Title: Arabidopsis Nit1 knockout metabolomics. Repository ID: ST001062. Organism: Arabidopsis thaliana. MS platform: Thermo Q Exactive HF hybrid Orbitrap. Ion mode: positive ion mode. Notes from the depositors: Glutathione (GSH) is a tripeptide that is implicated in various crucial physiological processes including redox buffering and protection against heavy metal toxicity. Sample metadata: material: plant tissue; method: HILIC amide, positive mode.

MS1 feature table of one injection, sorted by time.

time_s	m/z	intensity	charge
200	129.1024	5.0e6	-
200	171.1493	8.3e5	-
200	364.0879	6.6e6	1
200	347.0614	3.0e6	1
200	406.2443	2.9e6	-
200	225.0658	2.8e6	-
200	91.0544	2.6e6	-
200	207.0540	1.9e6	-
200	207.0565	1.6e6	-
200	225.0590	1.5e6	-
200	795.2324	1.5e6	1
200	192.0420	1.4e6	-
200	227.1643	1.3e6	-
200	242.1029	1.1e6	-
200	225.0965	1.1e6	-
200	101.0368	9.3e5	-
200	207.0506	8.3e5	-
200	221.0070	7.9e5	-
200	224.1509	7.7e5	-
200	811.2062	7.7e5	1
201	88.0758	3.2e6	-
201	139.0756	1.0e6	-
201	225.0165	7.9e5	-
201	226.0071	7.6e5	-
202	433.1904	9.8e5	-
203	196.0641	2.6e6	-
203	86.0602	1.3e6	-
203	432.1871	5.2e6	-
203	409.1111	4.9e6	1
203	147.0443	4.7e6	-
203	406.1609	3.2e6	1
203	782.5696	3.1e6	-
203	119.0493	3.0e6	1
203	163.1119	2.8e6	-
203	174.0763	2.2e6	-
203	150.0586	1.8e6	-
203	784.5829	9.5e5	1
203	179.0705	9.4e5	-
203	181.0860	8.9e5	-
203	372.1295	8.8e5	-
